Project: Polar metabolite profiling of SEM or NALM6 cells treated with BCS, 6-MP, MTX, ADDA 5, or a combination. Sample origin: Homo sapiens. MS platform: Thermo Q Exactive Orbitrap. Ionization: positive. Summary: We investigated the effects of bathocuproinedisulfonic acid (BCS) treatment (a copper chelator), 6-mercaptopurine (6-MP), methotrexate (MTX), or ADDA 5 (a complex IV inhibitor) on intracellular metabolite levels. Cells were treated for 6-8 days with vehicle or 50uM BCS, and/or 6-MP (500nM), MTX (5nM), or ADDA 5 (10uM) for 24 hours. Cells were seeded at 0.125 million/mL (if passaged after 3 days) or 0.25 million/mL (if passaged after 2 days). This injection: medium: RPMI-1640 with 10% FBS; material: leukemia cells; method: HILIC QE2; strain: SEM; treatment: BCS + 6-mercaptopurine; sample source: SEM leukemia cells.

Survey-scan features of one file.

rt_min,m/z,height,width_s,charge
9.17,145.061,1.7e5,12,-
9.17,117.102,1.5e5,38,-
9.19,183.040,7.7e5,15,-
9.19,148.004,5.5e5,15,-
9.19,167.048,3.3e5,10,-
9.19,460.203,2.1e5,37,-
9.19,507.126,1.9e5,10,-
9.19,127.020,1.4e5,9,-
9.22,201.051,1.6e6,15,1
9.22,219.061,1.4e6,15,-
9.22,85.052,4.7e5,6,-
9.22,251.036,4.2e5,9,-
9.22,108.011,2.4e5,12,-
9.22,75.031,2.1e5,15,-
9.22,172.141,1.7e5,40,-
9.22,123.100,1.7e5,12,-
9.24,129.066,7.6e5,16,-
9.24,289.237,5.0e5,652,-
9.24,153.030,4.4e5,13,-
9.24,416.067,4.3e5,22,-
9.24,80.049,2.0e5,18,-
9.26,375.040,1.1e6,23,-
9.26,486.071,3.1e5,16,-
9.26,567.050,2.4e5,20,-
9.29,130.056,1.0e6,18,-
9.29,112.039,3.7e5,28,-
9.29,130.062,3.3e5,15,-
9.29,130.066,3.2e5,15,-
9.29,130.032,2.6e5,15,-
9.29,456.058,2.4e5,22,-
9.29,130.022,2.2e5,13,-
9.29,438.095,1.9e5,22,-
9.29,375.103,1.6e5,23,-
9.29,351.054,1.6e5,16,-
9.29,239.149,1.3e5,31,-
9.31,85.052,4.7e5,7,-
9.31,463.119,2.1e5,15,-
9.34,144.982,5.7e5,31,-
9.34,222.061,5.2e5,22,-
9.34,365.105,4.8e5,15,-
9.34,255.016,2.7e5,18,-
9.34,376.042,2.3e5,22,-
9.34,375.052,1.6e5,15,-
9.34,420.318,1.4e5,23,-
9.36,362.060,8.1e5,18,-
9.36,517.129,4.5e5,13,-
9.36,365.082,4.0e5,19,-
9.36,111.008,3.1e5,16,-
9.36,473.119,2.8e5,12,-
9.36,334.076,2.8e5,25,-
9.36,269.106,2.7e5,20,-
9.36,284.028,2.5e5,16,-
9.36,136.112,2.4e5,206,-
9.36,125.076,2.2e5,12,-
9.36,274.055,2.0e5,31,-
9.36,163.133,1.8e5,95,-
9.36,312.082,1.6e5,10,-
9.36,424.108,1.4e5,28,-
9.39,360.060,1.7e6,18,-
9.39,129.018,1.5e6,18,-
9.39,194.066,1.5e6,19,-
9.39,95.013,1.3e6,18,-
9.39,74.024,9.2e5,12,-
9.39,311.050,8.7e5,12,-
9.39,551.073,5.3e5,20,1
9.39,363.114,4.5e5,15,-
9.39,276.998,4.2e5,18,-
9.39,237.006,4.2e5,16,-
9.39,113.023,4.1e5,19,-
9.39,361.182,2.9e5,13,-
9.39,377.086,2.6e5,15,-
9.39,344.073,2.6e5,19,-
9.39,272.087,2.4e5,13,-
9.39,205.034,2.2e5,18,-
9.39,100.039,1.8e5,16,-
9.39,322.113,1.4e5,15,-
9.39,370.097,1.4e5,12,-
9.41,227.066,1.3e6,12,-
9.41,378.083,1.1e6,18,-
9.41,88.039,1.1e6,13,-
9.41,197.056,1.0e6,13,-
9.41,90.055,7.9e5,13,-
9.41,157.061,6.6e5,15,-
9.41,493.110,6.3e5,15,-
9.41,267.061,6.2e5,15,-
9.41,134.058,4.4e5,12,-
9.41,181.061,2.6e5,12,-
9.41,205.082,2.6e5,12,-
9.41,229.082,2.4e5,22,-
9.41,159.029,2.2e5,20,-
9.41,342.102,2.0e5,15,-
9.41,492.114,1.9e5,7,-
9.41,151.050,1.7e5,7,-
9.41,319.077,1.6e5,18,-
9.41,155.034,1.5e5,15,-
9.41,353.119,1.3e5,10,-
9.43,215.066,1.6e6,18,1
9.43,351.043,8.1e5,15,-
9.43,429.059,6.2e5,10,1
9.43,368.082,5.9e5,18,-
9.43,133.066,4.6e5,10,-
9.43,666.131,4.0e5,16,1
9.43,209.056,3.8e5,10,-
9.43,264.084,3.7e5,10,-
9.43,421.107,3.3e5,12,-
9.43,394.078,2.8e5,18,-
9.43,435.020,2.3e5,13,-
9.43,113.035,2.2e5,10,-
9.43,163.050,2.0e5,10,-
9.43,208.082,1.9e5,15,-
9.43,307.065,1.9e5,13,-
9.43,271.092,1.9e5,13,-
9.43,376.086,1.9e5,25,-
9.43,460.054,1.9e5,12,-
9.43,391.047,1.9e5,9,-
9.43,186.040,1.8e5,15,-
9.43,270.054,1.8e5,10,-
9.43,788.613,1.8e5,18,-
9.43,363.062,1.5e5,12,-
9.43,415.097,1.4e5,22,-
9.46,199.021,1.5e6,15,-
9.46,239.066,1.4e6,10,1
9.46,232.043,1.1e6,13,-
9.46,291.082,1.1e6,13,-
9.46,188.055,1.1e6,13,-
9.46,190.071,1.1e6,10,-
9.46,382.042,1.0e6,16,-
9.46,393.102,9.0e5,15,-
9.46,136.060,8.8e5,12,-
9.46,248.076,5.9e5,15,-
9.46,155.045,5.6e5,13,-
9.46,381.113,5.2e5,20,-
9.46,433.108,5.0e5,23,-
9.46,364.098,4.9e5,9,-
9.46,193.054,4.8e5,15,-
9.46,127.039,4.4e5,10,-
9.46,399.012,4.2e5,12,-
9.46,214.032,4.1e5,15,-
9.46,133.056,4.0e5,10,-
9.46,320.060,3.8e5,10,-
9.46,433.093,3.7e5,15,-
9.46,195.077,3.4e5,15,-
9.46,447.104,3.4e5,12,-
9.46,101.060,3.0e5,12,-
9.46,344.058,3.0e5,16,-
9.46,350.108,2.9e5,15,-
9.46,385.069,2.7e5,9,-
9.46,384.090,2.7e5,16,-
9.46,144.029,2.6e5,15,-
9.46,170.045,2.5e5,16,-
9.46,171.029,2.5e5,12,-
9.46,413.064,2.4e5,12,-
9.46,262.103,2.3e5,15,-
9.46,323.060,2.3e5,7,-
9.46,377.118,2.2e5,20,-
9.46,406.097,2.1e5,20,-
9.46,317.048,2.1e5,10,-
9.46,346.113,2.0e5,26,-
9.46,363.103,2.0e5,15,-
9.46,431.093,1.8e5,7,-
9.46,434.093,1.8e5,16,-
9.46,393.113,1.8e5,18,-
9.46,252.071,1.8e5,13,-
9.46,375.091,1.7e5,32,-
9.46,308.076,1.7e5,13,-
9.46,380.118,1.7e5,18,-
9.46,204.087,1.7e5,10,-
9.46,182.045,1.6e5,13,-
9.46,309.092,1.6e5,15,-
9.46,165.066,1.5e5,7,-
9.46,338.071,1.5e5,18,-
9.46,331.113,1.4e5,23,-
9.46,190.082,1.4e5,13,-
9.46,211.071,1.3e5,12,-
9.48,231.061,1.4e6,9,-
9.48,185.056,1.4e6,15,-
9.48,172.060,1.1e6,10,-
9.48,303.082,1.0e6,12,-
9.48,339.103,9.3e5,15,-
9.48,304.066,8.9e5,13,-
9.48,537.042,8.8e5,13,1
9.48,264.071,8.6e5,16,-
9.48,301.053,8.6e5,7,-
9.48,221.077,8.6e5,13,-
9.48,316.064,8.5e5,12,-
9.48,87.044,6.4e5,12,-
9.48,213.049,6.0e5,7,-
9.48,160.060,5.9e5,15,-
9.48,296.097,5.7e5,15,-
9.48,340.087,5.7e5,13,-
9.48,204.044,5.6e5,23,-
9.48,214.071,5.4e5,15,-
9.48,134.045,5.2e5,7,-
9.48,206.066,5.1e5,13,-
9.48,258.060,5.1e5,15,-
9.48,345.042,4.7e5,10,-
9.48,318.081,4.7e5,16,-
9.48,324.092,4.6e5,20,-
9.48,164.055,4.5e5,10,-
9.48,352.087,4.3e5,18,-
